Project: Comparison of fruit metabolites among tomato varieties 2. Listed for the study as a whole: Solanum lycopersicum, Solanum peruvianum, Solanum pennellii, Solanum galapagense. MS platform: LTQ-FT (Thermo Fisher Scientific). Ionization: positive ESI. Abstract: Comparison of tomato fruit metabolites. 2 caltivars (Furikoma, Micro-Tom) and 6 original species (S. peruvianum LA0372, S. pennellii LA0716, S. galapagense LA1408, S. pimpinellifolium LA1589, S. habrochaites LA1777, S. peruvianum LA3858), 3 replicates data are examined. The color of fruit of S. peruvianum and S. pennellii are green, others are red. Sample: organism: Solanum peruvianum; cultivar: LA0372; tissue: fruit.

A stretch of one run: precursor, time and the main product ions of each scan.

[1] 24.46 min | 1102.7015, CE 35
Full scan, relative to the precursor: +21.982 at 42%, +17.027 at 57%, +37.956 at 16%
moz: [666.3210,665.1934,1084.5265,648.2907,1044.4358,486.2655,485.2759,647.4296,971.4194,892.6570,608.4640,607.2520,893.5594,487.2446,1073.6029,637.2995,989.4153,339.3844,875.4775,391.4395,456.1429,1074.7000,835.1282,340.3652,891.2433,745.5454,504.3509,536.1876,599.4764,746.2871,514.2859,1016.6377,990.0637,534.9656,617.7048,960.9982]
height: [100,72,55,32,26,19,19,18,11,9,8,8,6,6,6,5,5,4,4,4,3,3,3,3,3,3,3,3,3,3,3,3,2,2,2,2]

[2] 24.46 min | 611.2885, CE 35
moz: [450.2150,399.2365,398.2541,449.2210,579.3807,397.2377,593.2493,448.2620,195.0873,367.3040,369.2004,370.2877,196.0549,438.2319,437.2312,436.3497,365.2678,197.1293,236.2009,366.2133,578.7786,368.1532,594.2881,553.3113,237.1147,523.3261,581.9392,353.2772,338.3231,415.1346,406.1108,562.1682,350.2085,535.2131,225.2516,495.4108]
height: [100,86,67,58,43,38,34,23,13,10,10,10,9,9,8,8,8,7,7,7,7,6,6,5,5,4,4,3,3,2,2,2,2,2,2,2]

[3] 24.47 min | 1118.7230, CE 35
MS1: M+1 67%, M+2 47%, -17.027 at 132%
moz: [753.5714,877.7534,740.8667,681.7747,956.5348,1038.9857,1032.2115]
height: [100,99,82,65,42,30,26]

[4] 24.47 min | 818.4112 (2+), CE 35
moz: [786.5812,736.4962,778.0754,1164.4988,679.8196,680.4389,800.9018,1165.4553,1065.4409,1221.5081,722.6205,744.5782,994.2612,472.2262,688.0673,1358.6241,642.4450,777.3549,571.3231,1222.6064,1066.4771,665.7325,666.4041,795.7012,1359.6508,308.3802,1136.6295,808.5002,809.3596,727.7776,657.7950,995.6204,735.2151,1127.2285,763.9804,1180.6855]
height: [100,58,45,38,29,21,19,16,15,15,14,13,12,9,8,7,6,6,6,6,6,5,5,5,4,3,3,3,3,3,3,2,2,2,2,2]

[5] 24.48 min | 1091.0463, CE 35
moz: [970.1001,910.5708,897.4124]
height: [100,31,20]

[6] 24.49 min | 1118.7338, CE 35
moz: [1032.2490,681.1121,776.4442,956.1561,351.1750,1073.3672,779.2750,1081.9724,991.9830]
height: [100,76,42,41,34,24,23,23,20]

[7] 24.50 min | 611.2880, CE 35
moz: [450.3016,399.2731,449.2192,398.2731,579.3221,397.2440,593.2241,448.1987,438.2613,195.1396,367.2189,437.1762,370.2307,237.1901,366.2456,369.1954,196.1662,365.3663,436.1556,553.3525,197.1967,368.1859,594.4079,236.1911,562.1237,523.2633,224.2368,277.1422,238.1660,434.9836,509.2816,395.2838,577.5259,415.4886,225.1664,582.1835]
height: [100,85,63,56,41,32,22,19,14,13,10,10,9,8,7,6,6,6,5,5,5,4,4,4,4,4,3,2,2,2,2,2,2,2,2,2]

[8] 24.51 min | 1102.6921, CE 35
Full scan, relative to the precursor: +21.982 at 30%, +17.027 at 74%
moz: [666.3387,665.2461,1084.4425,1044.3950,648.2810,647.3136,892.3650,486.4045,485.4127,893.3490,971.4675,339.1346,607.2779,608.2992,835.3101,487.3929,874.2648,833.5472,1074.3412,1043.3789,746.8868,391.2731,745.2158,422.1938,599.2244,372.1497,504.2953,857.2854,598.3175,637.5098,537.2625,505.1827,340.1170,875.2886,580.4878,989.1903]
height: [100,81,48,35,34,24,18,16,15,13,11,10,9,8,7,6,5,5,5,5,5,4,4,3,3,3,3,3,3,3,2,2,2,2,2,2]

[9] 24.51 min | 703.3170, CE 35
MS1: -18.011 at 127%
moz: [685.4296,649.2574,388.3856,573.7271,477.4628,413.3874,621.6830,410.3935,664.5482,418.9580,655.3306,338.2219,228.0771,218.7896,487.2929,522.8128,634.5534,541.8117,580.0756,416.4143,544.1385,207.9771,310.0384,553.1508,671.0646,381.4129]
height: [100,46,38,33,30,30,30,29,25,24,24,19,18,17,13,13,11,10,8,8,7,6,5,5,5,4]

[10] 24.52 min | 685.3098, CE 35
moz: [275.1918,641.3395,440.4958,667.5798,659.2963,637.0301,594.9197,651.2777,649.2314,509.5356,652.9764,595.6204,342.1740,523.2122,485.2379,669.1857,341.4085,493.2689,563.5407,198.8829,626.5040,284.1874,508.7434,500.1353,575.3057,557.5925,527.2904,191.0225,554.4655,251.1898,525.6036,239.0763,666.5820,488.1255,417.2964,489.0767]
height: [100,46,38,38,36,34,33,32,31,30,28,22,21,20,19,19,18,17,15,14,14,13,13,12,10,10,9,8,7,7,7,7,7,6,5,5]

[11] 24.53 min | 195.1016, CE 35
moz: [180.1038,138.0730,165.1896,163.0181,164.1206,150.0317,135.1605,133.1723,137.1648,167.1874]
height: [100,15,9,9,8,6,4,2,2,1]

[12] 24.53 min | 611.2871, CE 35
moz: [450.2291,399.2682,449.2407,398.2580,579.3084,397.2209,593.3323,448.2155,195.0766,367.2408,366.2569,437.2104,438.2204,370.2579,196.0224,436.3268,369.2651,594.2559,368.2070,236.2449,365.2984,237.1616,523.3001,197.1015,578.3682,553.2801,395.4131,338.2004,337.3227,191.9152,435.3325,406.3725,174.1351,336.3151,481.3398,493.2543]
height: [100,83,61,61,40,35,30,19,12,10,10,9,9,7,6,6,6,5,5,5,4,4,4,4,4,4,3,3,3,3,2,2,2,2,2,2]
